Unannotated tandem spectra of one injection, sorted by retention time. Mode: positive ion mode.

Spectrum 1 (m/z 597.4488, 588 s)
mz_values = [161.106,184.869,297.169,313.261,314.263,339.183,339.279,340.186,341.197,342.201,343.212,344.220,345.229,346.227,553.442,581.455,582.455,583.467,584.478,594.453,595.436,597.448];
intensity_values = [0.01,0.01,0.02,0.05,0.02,0.14,0.02,0.04,0.24,0.08,0.12,0.03,0.10,0.02,0.01,0.01,0.02,0.05,0.01,0.01,0.18,1.00];

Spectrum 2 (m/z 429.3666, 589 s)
mz_values = [135.053,137.068,139.048,149.069,159.091,163.087,165.066,166.070,175.088,177.068,187.089,191.085,192.089,201.107,205.102,206.106,215.124,219.119,233.135,247.153,261.170,429.366];
intensity_values = [0.04,0.05,0.03,0.12,0.03,0.16,1.00,0.10,0.06,0.16,0.05,0.15,0.03,0.05,0.18,0.03,0.03,0.10,0.04,0.03,0.03,0.11];

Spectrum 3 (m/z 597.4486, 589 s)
mz_values = [133.074,159.093,267.193,313.261,325.198,339.182,339.280,340.180,341.198,342.201,343.212,344.217,345.231,459.378,460.374,553.458,581.452,582.459,583.466,594.453,595.436,597.448];
intensity_values = [0.01,0.01,0.01,0.03,0.01,0.03,0.01,0.02,0.21,0.04,0.14,0.02,0.03,0.05,0.01,0.02,0.03,0.03,0.02,0.01,0.11,1.00];

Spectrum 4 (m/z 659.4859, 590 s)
mz_values = [276.251,319.141,334.297,341.199,343.218,345.227,355.176,399.259,401.219,403.236,404.243,405.255,514.493,532.506,597.447,598.458,599.469,600.463,601.487,656.496,657.474,659.486];
intensity_values = [0.01,0.01,0.02,0.02,0.04,0.02,0.03,0.01,0.02,0.13,0.03,0.02,0.01,0.04,0.06,0.02,0.05,0.02,0.03,0.06,0.18,1.00];

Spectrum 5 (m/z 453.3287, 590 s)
mz_values = [184.866,187.014,188.017,300.315,335.135,352.126,453.327];
intensity_values = [0.06,1.00,0.19,0.11,0.03,0.03,0.16];

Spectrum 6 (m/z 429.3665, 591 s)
mz_values = [109.069,135.053,137.068,149.070,163.087,164.090,165.066,166.070,173.109,175.088,177.067,177.105,178.069,187.089,191.085,192.088,201.106,205.102,215.123,219.118,233.135,429.366];
intensity_values = [0.03,0.03,0.05,0.15,0.18,0.03,1.00,0.09,0.03,0.07,0.19,0.03,0.03,0.03,0.15,0.03,0.04,0.16,0.03,0.09,0.03,0.14];

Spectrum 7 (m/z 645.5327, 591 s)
mz_values = [262.236,264.253,265.254,280.249,281.255,387.240,500.479,501.483,502.495,503.499,504.498,518.489,519.493,520.505,521.508,522.514,582.456,583.466,584.469,627.523,642.481,643.491];
intensity_values = [0.21,0.81,0.15,0.34,0.06,0.06,0.34,0.15,1.00,0.39,0.07,0.36,0.13,0.84,0.35,0.10,0.19,0.18,0.06,0.06,0.21,0.72];

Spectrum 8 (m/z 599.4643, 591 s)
mz_values = [340.187,341.198,342.201,343.213,344.218,345.225,553.455,583.472,596.434,597.448,599.464];
intensity_values = [0.01,0.11,0.03,0.20,0.04,0.02,0.01,0.02,0.02,0.54,1.00];

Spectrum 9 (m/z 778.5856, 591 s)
mz_values = [184.051,353.294,497.322,598.508,639.539,640.527,716.514,723.527,775.480,775.561,776.532,776.585,778.584];
intensity_values = [0.07,0.01,0.01,0.01,0.02,0.01,0.01,0.01,0.01,0.02,0.01,0.01,1.00];

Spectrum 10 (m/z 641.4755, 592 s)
mz_values = [262.237,264.253,280.248,323.188,383.212,385.226,387.243,500.478,501.483,502.493,503.495,518.490,519.493,520.505,521.513,579.441,581.453,582.456,583.467,584.470,639.461,641.475];
intensity_values = [0.30,0.55,0.25,0.07,0.18,0.10,0.11,0.34,0.16,0.77,0.12,0.43,0.12,0.70,0.09,0.13,0.58,0.25,0.19,0.07,0.81,1.00];

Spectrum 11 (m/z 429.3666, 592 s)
mz_values = [135.053,137.068,149.070,161.069,163.086,164.091,165.066,166.070,175.088,177.067,178.073,187.089,191.085,201.107,204.095,205.102,219.119,220.120,233.134,275.186,303.218,429.366];
intensity_values = [0.04,0.05,0.12,0.02,0.19,0.03,1.00,0.10,0.07,0.17,0.03,0.04,0.19,0.04,0.03,0.20,0.11,0.03,0.04,0.03,0.03,0.16];

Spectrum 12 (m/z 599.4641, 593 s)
mz_values = [341.198,342.203,343.214,344.215,345.227,596.435,597.449,599.464];
intensity_values = [0.22,0.04,0.21,0.04,0.02,0.02,0.64,1.00];

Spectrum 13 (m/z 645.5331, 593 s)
mz_values = [95.052,256.246,262.238,264.253,265.258,280.249,281.253,387.241,500.478,501.485,502.495,503.498,504.507,518.490,519.490,520.507,521.509,522.511,582.454,583.467,642.477,643.490];
intensity_values = [0.05,0.06,0.21,0.68,0.11,0.38,0.06,0.10,0.25,0.09,0.88,0.34,0.07,0.26,0.11,1.00,0.39,0.06,0.12,0.14,0.28,0.76];

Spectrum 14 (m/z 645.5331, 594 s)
mz_values = [121.071,262.237,263.242,264.253,265.255,280.248,281.253,387.242,500.480,501.481,502.493,503.497,504.502,518.489,519.493,520.505,521.507,522.514,582.458,583.466,642.480,643.488];
intensity_values = [0.06,0.21,0.07,0.81,0.18,0.43,0.08,0.12,0.26,0.10,0.86,0.37,0.05,0.28,0.09,1.00,0.36,0.07,0.13,0.15,0.49,0.76];

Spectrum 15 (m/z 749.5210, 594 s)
mz_values = [127.010,135.086,147.089,184.050,185.055,313.261,314.268,361.264,383.357,447.280,475.322,493.274,494.275,497.305,498.308,581.446,688.513,689.503,746.554,746.601,747.556,749.521];
intensity_values = [0.01,0.01,0.01,0.12,0.01,0.02,0.01,0.01,0.02,0.01,0.01,0.07,0.02,0.15,0.04,0.01,0.02,0.01,0.01,0.02,0.02,1.00];

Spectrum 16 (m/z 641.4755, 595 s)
mz_values = [262.237,264.253,280.248,323.189,383.210,385.229,387.243,500.479,501.483,502.495,503.495,518.490,519.494,520.505,521.505,579.439,580.440,581.451,582.456,583.467,639.461,641.475];
intensity_values = [0.07,0.20,0.08,0.03,0.04,0.04,0.04,0.11,0.04,0.26,0.04,0.12,0.04,0.24,0.04,0.10,0.05,0.22,0.11,0.08,0.20,1.00];

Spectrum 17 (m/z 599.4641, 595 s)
mz_values = [135.090,159.059,173.072,295.154,325.199,340.184,341.198,342.204,343.213,344.216,345.229,537.425,551.407,552.407,565.419,579.435,581.452,583.464,596.452,596.501,597.448,599.464];
intensity_values = [0.01,0.01,0.01,0.02,0.02,0.01,0.27,0.05,0.27,0.06,0.03,0.01,0.08,0.03,0.04,0.01,0.03,0.03,0.02,0.02,0.57,1.00];

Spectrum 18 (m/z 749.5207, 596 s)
mz_values = [184.051,185.020,239.223,243.068,309.229,313.260,383.353,475.324,493.273,494.277,495.279,497.305,498.308,499.311,583.467,746.550,747.554,749.521];
intensity_values = [0.03,0.01,0.01,0.01,0.01,0.02,0.01,0.01,0.07,0.02,0.01,0.15,0.04,0.01,0.01,0.01,0.01,1.00];

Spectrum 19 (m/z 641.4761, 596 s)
mz_values = [262.237,264.252,280.249,325.202,383.210,385.225,387.240,500.480,501.481,502.494,503.498,518.490,520.506,521.507,579.436,580.439,581.451,582.459,583.468,584.473,639.458,641.475];
intensity_values = [0.03,0.07,0.04,0.01,0.02,0.02,0.01,0.05,0.02,0.09,0.02,0.05,0.10,0.01,0.03,0.01,0.06,0.02,0.04,0.02,0.08,1.00];

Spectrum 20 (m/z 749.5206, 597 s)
mz_values = [184.050,239.220,243.067,313.261,314.264,383.358,475.323,493.273,494.278,495.279,497.306,498.308,499.312,746.589,747.508,747.546,749.521];
intensity_values = [0.04,0.01,0.01,0.03,0.01,0.01,0.01,0.08,0.03,0.01,0.19,0.06,0.01,0.01,0.01,0.01,1.00];

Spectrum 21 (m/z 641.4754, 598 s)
mz_values = [262.236,264.253,280.249,325.200,383.210,385.226,387.242,500.480,501.481,502.495,503.497,518.490,519.495,520.506,579.436,580.442,581.453,582.455,583.468,584.476,639.459,641.477];
intensity_values = [0.04,0.17,0.08,0.03,0.04,0.08,0.04,0.11,0.04,0.22,0.04,0.12,0.02,0.21,0.07,0.04,0.18,0.07,0.07,0.03,0.17,1.00];

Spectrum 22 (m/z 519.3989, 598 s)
mz_values = [133.075,145.073,149.069,158.940,163.984,205.063,237.126,264.253,280.253,477.354,500.476,502.500,506.571,516.409,517.273,517.384,517.443,519.398];
intensity_values = [0.02,0.03,0.02,0.03,0.02,0.02,0.04,0.03,0.02,0.04,0.05,0.06,0.03,0.12,0.04,0.04,0.04,1.00];

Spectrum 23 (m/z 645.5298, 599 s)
mz_values = [126.002,262.237,264.254,265.256,280.249,387.243,500.480,501.482,502.495,503.500,504.503,518.490,519.496,520.505,521.510,522.513,535.321,582.455,583.465,585.483,642.478,643.491];
intensity_values = [0.05,0.13,0.52,0.10,0.22,0.11,0.17,0.06,0.55,0.26,0.05,0.18,0.06,0.57,0.25,0.06,0.14,0.07,0.12,0.06,0.36,1.00];

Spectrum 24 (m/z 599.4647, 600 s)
mz_values = [95.051,105.036,121.074,161.109,169.077,179.119,341.196,342.198,343.212,344.217,345.193,345.231,346.234,537.423,567.441,581.450,583.474,596.433,596.526,597.387,597.450,599.464];
intensity_values = [0.01,0.02,0.01,0.01,0.02,0.02,0.05,0.02,0.12,0.03,0.02,0.09,0.02,0.03,0.01,0.01,0.01,0.07,0.01,0.01,0.34,1.00];

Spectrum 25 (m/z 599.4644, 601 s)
mz_values = [109.071,119.055,161.109,165.138,173.111,295.144,341.199,342.199,342.233,343.213,344.218,345.228,346.238,347.243,537.432,539.426,539.445,583.474,585.496,596.437,597.450,599.463];
intensity_values = [0.02,0.02,0.02,0.02,0.02,0.02,0.14,0.03,0.02,0.16,0.06,0.24,0.03,0.02,0.04,0.02,0.03,0.02,0.02,0.11,0.62,1.00];

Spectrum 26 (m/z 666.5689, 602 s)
mz_values = [121.072,125.065,147.090,147.987,159.092,175.124,187.124,203.156,269.210,287.222,540.471,542.486,543.489,544.478,558.484,560.500,561.507,609.449,612.497,663.457,663.531,666.571];
intensity_values = [0.14,0.20,0.48,0.81,0.18,0.24,0.16,0.29,0.14,0.35,0.20,0.92,0.27,0.15,0.22,1.00,0.40,0.17,0.42,0.19,0.17,0.48];

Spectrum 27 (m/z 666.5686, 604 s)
mz_values = [121.072,125.066,129.974,133.072,147.089,147.987,149.107,159.094,175.125,287.224,305.234,540.473,542.487,543.488,558.485,560.501,561.504,601.480,611.444,663.472,664.537,666.572];
intensity_values = [0.11,0.16,0.11,0.13,0.25,1.00,0.12,0.11,0.29,0.16,0.12,0.13,0.71,0.24,0.17,0.63,0.27,0.12,0.12,0.16,0.11,0.20];

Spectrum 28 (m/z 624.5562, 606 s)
mz_values = [393.962,455.982,475.990,477.984,540.003,558.016,622.029,623.032];
intensity_values = [0.02,0.02,0.03,0.04,0.12,0.04,1.00,0.17];

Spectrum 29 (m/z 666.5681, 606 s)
mz_values = [107.054,121.072,147.090,147.987,151.084,187.125,203.157,287.225,540.472,542.489,543.500,558.482,560.499,561.493,599.467,601.482,609.484,611.466,663.484,664.490,664.547,666.570];
intensity_values = [0.14,0.14,0.20,0.71,0.13,0.17,0.23,0.13,0.20,1.00,0.13,0.24,0.94,0.23,0.15,0.30,0.25,0.21,0.28,0.18,0.15,0.17];

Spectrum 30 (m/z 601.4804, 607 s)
mz_values = [119.057,121.073,135.088,147.090,159.093,187.124,203.158,287.222,315.181,315.223,342.201,343.214,345.229,346.233,347.211,347.246,539.401,539.435,598.451,599.462,601.480];
intensity_values = [0.01,0.01,0.01,0.01,0.01,0.01,0.01,0.01,0.01,0.01,0.01,0.03,0.06,0.01,0.01,0.01,0.01,0.01,0.01,0.13,1.00];

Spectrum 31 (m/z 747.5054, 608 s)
mz_values = [184.051,205.066,233.062,251.074,252.077,269.086,308.136,325.202,383.358,576.485,578.512,581.450,582.462,632.420,635.378,684.516,687.487,688.489,744.052,744.543,745.544,747.506];
intensity_values = [0.43,0.04,0.06,0.42,0.08,0.15,0.07,0.04,0.08,0.04,0.05,0.14,0.07,0.05,0.05,0.10,0.10,0.05,0.07,1.00,0.59,0.96];

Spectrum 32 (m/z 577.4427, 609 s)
mz_values = [125.063,133.071,135.088,147.089,159.090,165.066,173.107,175.121,237.129,295.174,296.177,320.209,323.186,325.201,515.404,535.399,536.395,574.412,574.465,575.377,575.424,577.442];
intensity_values = [0.01,0.01,0.01,0.01,0.01,0.01,0.01,0.01,0.02,0.11,0.02,0.01,0.01,0.04,0.01,0.01,0.01,0.01,0.01,0.01,0.04,1.00];

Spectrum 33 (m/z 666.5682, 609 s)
mz_values = [93.036,135.089,147.088,147.987,225.057,352.245,387.244,416.250,540.474,542.488,543.491,551.353,558.483,560.502,561.506,581.453,603.459,609.486,611.472,663.473,664.474,664.534];
intensity_values = [0.05,0.07,0.04,0.21,0.06,0.07,0.04,0.07,0.05,0.16,0.06,0.06,0.07,0.12,0.06,0.07,0.06,0.06,0.05,1.00,0.23,0.09];

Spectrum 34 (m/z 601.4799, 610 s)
mz_values = [107.052,119.055,133.073,147.089,157.076,159.091,161.109,285.205,315.182,343.213,344.219,344.246,345.229,346.235,347.212,348.216,539.439,540.445,583.462,598.451,599.463,601.479];
intensity_values = [0.01,0.02,0.02,0.03,0.01,0.02,0.02,0.01,0.04,0.11,0.03,0.03,0.08,0.03,0.05,0.02,0.08,0.03,0.02,0.16,0.42,1.00];

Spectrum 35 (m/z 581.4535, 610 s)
mz_values = [95.052,105.036,107.053,109.070,119.055,121.073,133.073,135.088,145.073,147.091,159.091,207.046,225.058,323.187,325.202,326.203,327.216,329.202,329.233,578.446,579.435,581.453];
intensity_values = [0.02,0.01,0.02,0.01,0.01,0.01,0.03,0.02,0.01,0.01,0.01,0.01,0.02,0.02,0.15,0.04,0.07,0.01,0.02,0.08,0.20,1.00];

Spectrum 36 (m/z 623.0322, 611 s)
mz_values = [290.913,331.943,351.951,391.968,393.963,413.969,415.965,455.982,457.978,475.988,477.983,540.005,541.004,558.015,558.481,563.441,621.450,623.031];
intensity_values = [0.04,0.06,0.05,0.03,0.15,0.11,0.07,0.13,0.05,0.18,0.27,0.66,0.10,0.23,0.04,0.04,0.05,1.00];

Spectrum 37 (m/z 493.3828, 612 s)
mz_values = [187.014,268.287,269.121,270.123,325.197,327.211,336.794,381.252,382.253,491.286,491.323,493.382];
intensity_values = [0.03,0.03,0.13,0.04,0.07,0.03,0.04,0.88,0.19,0.04,0.03,1.00];

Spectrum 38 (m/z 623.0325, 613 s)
mz_values = [269.925,289.931,331.940,351.951,391.968,393.963,413.970,415.966,455.983,457.974,475.991,477.986,478.986,540.005,541.006,558.014,558.484,559.488,606.621,623.032];
intensity_values = [0.05,0.06,0.07,0.05,0.04,0.19,0.11,0.11,0.17,0.05,0.17,0.35,0.05,0.84,0.11,0.34,0.30,0.08,0.05,1.00];

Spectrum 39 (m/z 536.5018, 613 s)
mz_values = [94.031,250.237,256.247,262.237,263.241,264.244,280.249,281.254,518.489];
intensity_values = [0.03,0.08,0.04,1.00,0.20,0.02,0.18,0.04,0.03];

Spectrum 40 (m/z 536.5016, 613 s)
mz_values = [94.032,250.236,256.247,262.237,263.240,264.245,280.249,281.251];
intensity_values = [0.03,0.08,0.03,1.00,0.19,0.03,0.17,0.03];

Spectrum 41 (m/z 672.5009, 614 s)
mz_values = [150.062,218.133,352.251,353.254,354.262,415.235,416.252,417.255,418.255,608.501,609.504,610.507,611.490,613.474,669.506,670.511,672.499];
intensity_values = [0.02,0.04,0.30,0.10,0.03,0.02,1.00,0.23,0.06,0.20,0.10,0.02,0.04,0.04,0.08,0.04,0.74];

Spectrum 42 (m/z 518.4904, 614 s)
mz_values = [77.936,82.028,95.051,107.037,109.070,119.053,133.072,161.108,191.157,234.213,250.236,262.237,263.182,263.242,264.248,280.249,281.249,371.111,515.360,515.404,516.355,518.492];
intensity_values = [0.05,0.04,0.03,0.04,0.05,0.04,0.08,0.04,0.04,0.03,0.13,1.00,0.04,0.30,0.06,0.21,0.05,0.04,0.10,0.07,0.07,0.05];

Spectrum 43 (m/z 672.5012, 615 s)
mz_values = [150.063,218.132,284.184,352.252,353.254,354.270,385.230,416.252,417.257,418.253,419.267,608.503,609.499,610.495,611.453,611.499,615.481,669.511,670.514,672.501];
intensity_values = [0.02,0.06,0.05,0.43,0.10,0.02,0.02,0.85,0.28,0.06,0.03,0.24,0.13,0.03,0.03,0.03,0.02,0.09,0.05,1.00];

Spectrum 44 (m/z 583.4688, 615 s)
mz_values = [107.054,121.072,133.072,135.088,163.124,282.265,324.189,325.169,325.203,326.204,327.219,328.222,329.236,505.319,525.420,580.446,580.647,581.276,581.453,581.644,583.469];
intensity_values = [0.03,0.01,0.01,0.01,0.01,0.01,0.01,0.01,0.12,0.03,0.08,0.02,0.04,0.01,0.02,0.08,0.02,0.01,0.44,0.02,1.00];

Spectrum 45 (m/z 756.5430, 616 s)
mz_values = [135.088,184.050,228.120,256.118,274.129,302.126,320.137,321.142,361.266,383.360,499.370,532.285,584.394,585.394,644.411,645.419,689.496,696.522,697.521,753.551,754.553,756.542];
intensity_values = [0.01,0.03,0.02,0.04,0.04,0.02,0.15,0.02,0.02,0.02,0.02,0.02,0.04,0.02,0.06,0.03,0.02,0.07,0.05,0.05,0.02,1.00];

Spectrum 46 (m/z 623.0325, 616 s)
mz_values = [269.921,289.927,331.944,341.198,351.949,393.963,413.968,415.966,455.983,457.975,475.989,477.984,478.980,540.004,541.003,558.014,565.458,606.618,621.452,623.031];
intensity_values = [0.04,0.07,0.08,0.06,0.07,0.18,0.10,0.10,0.15,0.06,0.16,0.37,0.04,0.96,0.10,0.30,0.07,0.09,0.05,1.00];

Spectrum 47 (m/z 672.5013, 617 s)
mz_values = [150.062,218.133,284.183,352.251,353.254,354.265,401.229,416.252,417.255,418.255,419.252,608.500,609.502,610.502,611.500,669.508,670.509,672.500];
intensity_values = [0.03,0.05,0.04,0.56,0.12,0.04,0.02,0.87,0.20,0.04,0.02,0.26,0.11,0.03,0.03,0.04,0.03,1.00];

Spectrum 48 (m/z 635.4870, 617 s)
mz_values = [295.176,353.220,354.223,575.443,593.438,632.481,633.148,633.461,633.508,635.486];
intensity_values = [0.01,0.05,0.02,0.01,0.01,0.01,0.01,0.01,0.01,1.00];

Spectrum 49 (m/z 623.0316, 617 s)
mz_values = [269.923,289.931,331.941,351.951,393.962,413.969,415.966,455.980,457.978,475.989,477.983,540.004,541.007,558.014,565.455,606.618,607.618,621.445,623.032];
intensity_values = [0.04,0.04,0.07,0.05,0.15,0.10,0.08,0.12,0.04,0.15,0.27,0.74,0.10,0.19,0.06,0.11,0.06,0.04,1.00];

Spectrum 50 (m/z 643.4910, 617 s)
mz_values = [264.253,280.249,325.206,327.219,385.227,386.228,387.241,388.247,500.482,502.493,503.495,518.488,520.505,521.514,581.453,582.459,583.466,584.472,585.476,640.467,641.477,643.491];
intensity_values = [0.11,0.04,0.07,0.04,0.49,0.13,0.16,0.04,0.03,0.13,0.05,0.03,0.14,0.04,0.09,0.02,0.17,0.06,0.03,0.04,0.74,1.00];

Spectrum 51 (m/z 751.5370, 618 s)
mz_values = [184.050,239.220,311.246,313.261,320.137,361.263,362.265,383.362,392.284,447.283,495.290,496.298,497.306,498.308,581.453,582.450,583.458,696.519,748.523,748.573,749.563,751.536];
intensity_values = [0.01,0.01,0.02,0.02,0.01,0.05,0.01,0.01,0.01,0.01,0.07,0.02,0.15,0.04,0.02,0.01,0.01,0.01,0.01,0.01,0.04,1.00];

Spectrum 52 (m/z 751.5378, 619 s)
mz_values = [184.053,203.158,269.211,307.289,320.140,361.264,362.263,392.281,447.265,495.286,496.293,497.303,498.310,581.452,582.451,583.465,585.486,586.494,644.415,748.540,749.555,751.537];
intensity_values = [0.02,0.02,0.02,0.04,0.03,0.15,0.04,0.03,0.02,0.09,0.03,0.20,0.04,0.08,0.03,0.03,0.02,0.03,0.02,0.04,0.08,1.00];

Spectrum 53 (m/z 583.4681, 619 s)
mz_values = [109.069,121.072,133.074,147.089,159.093,161.111,201.141,282.267,324.196,325.203,326.207,327.219,328.224,329.235,330.235,459.370,525.418,580.441,580.641,581.453,581.634,583.468];
intensity_values = [0.01,0.01,0.01,0.01,0.01,0.01,0.01,0.01,0.02,0.08,0.01,0.09,0.01,0.08,0.01,0.01,0.01,0.04,0.01,0.23,0.01,1.00];

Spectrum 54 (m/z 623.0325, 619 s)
mz_values = [289.927,290.912,331.941,341.197,351.949,373.953,393.963,413.970,415.967,455.981,457.975,475.989,477.985,540.003,541.006,558.015,565.459,606.622,607.622,621.450,623.033];
intensity_values = [0.04,0.04,0.07,0.04,0.07,0.04,0.21,0.11,0.12,0.15,0.05,0.17,0.38,0.95,0.12,0.24,0.05,0.11,0.05,0.06,1.00];

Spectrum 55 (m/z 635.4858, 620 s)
mz_values = [109.068,135.091,268.047,295.170,321.211,327.211,344.219,352.383,353.219,354.228,381.228,383.215,567.426,575.429,576.440,577.453,579.441,606.634,632.489,633.146,633.498,635.486];
intensity_values = [0.01,0.01,0.01,0.01,0.01,0.01,0.01,0.01,0.06,0.02,0.02,0.01,0.01,0.02,0.02,0.02,0.01,0.01,0.05,0.03,0.03,1.00];

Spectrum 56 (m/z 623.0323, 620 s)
mz_values = [125.963,289.929,331.942,351.948,365.198,393.962,411.979,413.971,415.965,455.984,457.980,475.990,477.985,478.987,540.004,541.006,558.012,565.463,606.620,607.623,621.451,623.032];
intensity_values = [0.04,0.06,0.09,0.05,0.05,0.16,0.04,0.10,0.11,0.15,0.05,0.14,0.30,0.04,0.80,0.10,0.27,0.05,0.11,0.06,0.13,1.00];

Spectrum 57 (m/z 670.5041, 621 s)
mz_values = [147.089,147.988,334.117,352.249,383.215,416.253,446.245,447.244,542.485,558.375,559.386,560.385,560.499,561.507,607.464,608.499,609.492,611.505,667.510,668.506,668.588,670.504];
intensity_values = [0.01,0.04,0.02,0.02,0.02,0.04,0.05,0.02,0.03,0.19,0.06,0.02,0.02,0.01,0.02,0.03,0.04,0.03,0.06,0.07,0.02,1.00];

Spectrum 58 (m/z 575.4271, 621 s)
mz_values = [119.056,145.076,173.111,187.127,191.011,275.185,303.217,317.191,317.230,318.216,323.186,333.164,351.166,352.170,463.299,464.301,465.303,572.440,572.489,573.449,575.427];
intensity_values = [0.01,0.01,0.01,0.01,0.01,0.01,0.01,0.01,0.01,0.01,0.01,0.01,0.03,0.01,0.24,0.07,0.02,0.01,0.01,0.05,1.00];

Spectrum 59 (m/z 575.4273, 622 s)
mz_values = [239.035,323.189,351.168,352.168,463.298,464.302,465.302,572.433,572.479,573.391,573.444,573.487,575.428];
intensity_values = [0.01,0.01,0.05,0.01,0.20,0.06,0.02,0.01,0.01,0.01,0.02,0.01,1.00];

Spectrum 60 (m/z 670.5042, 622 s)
mz_values = [147.090,147.987,149.108,161.106,334.122,416.254,428.233,446.247,542.486,543.489,558.375,559.381,560.380,560.501,607.473,608.491,609.477,611.475,667.506,668.498,668.557,670.504];
intensity_values = [0.01,0.04,0.02,0.02,0.02,0.02,0.02,0.07,0.02,0.02,0.26,0.08,0.02,0.03,0.01,0.02,0.02,0.01,0.08,0.05,0.02,1.00];

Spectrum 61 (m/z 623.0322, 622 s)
mz_values = [125.963,289.929,331.943,351.948,365.200,367.213,393.964,395.958,413.972,415.966,455.983,475.988,477.985,540.003,541.006,558.015,563.445,565.455,606.618,607.622,621.448,623.032];
intensity_values = [0.05,0.05,0.07,0.06,0.07,0.05,0.15,0.05,0.13,0.07,0.17,0.19,0.32,0.81,0.12,0.26,0.05,0.07,0.12,0.05,0.20,1.00];

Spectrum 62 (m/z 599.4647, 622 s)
mz_values = [119.056,181.025,182.031,226.935,282.269,339.216,340.220,341.196,341.228,343.215,344.220,345.229,377.306,537.428,539.442,540.444,541.456,596.476,596.620,597.455,597.935,599.463];
intensity_values = [0.02,0.07,0.01,0.02,0.01,0.05,0.04,0.03,0.03,0.25,0.04,0.03,0.01,0.02,0.04,0.02,0.02,0.07,0.01,0.14,0.01,1.00];

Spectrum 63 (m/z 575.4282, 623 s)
mz_values = [90.943,105.039,109.072,147.090,149.069,165.104,193.138,200.931,204.126,207.151,289.229,317.193,323.183,333.157,351.167,463.300,464.301,515.437,572.464,572.507,573.452,575.427];
intensity_values = [0.02,0.02,0.02,0.03,0.02,0.03,0.03,0.02,0.02,0.02,0.02,0.02,0.03,0.03,0.08,0.23,0.06,0.02,0.05,0.05,0.09,1.00];

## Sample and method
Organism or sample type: Sarcophyton glaucum
Mass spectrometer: maXis
Preparation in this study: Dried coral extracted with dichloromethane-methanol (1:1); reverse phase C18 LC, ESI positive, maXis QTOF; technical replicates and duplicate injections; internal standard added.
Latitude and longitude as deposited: 7.34 N, 134.43 E
Setting: Pinchers
Extract: dichloromethane-methanol (1:1)
Strain: S. glaucum clade D
Material: soft coral crude extract
Method: C18 reverse phase, ESI positive, maXis
Title: Sarcophyton coral samples from Palau
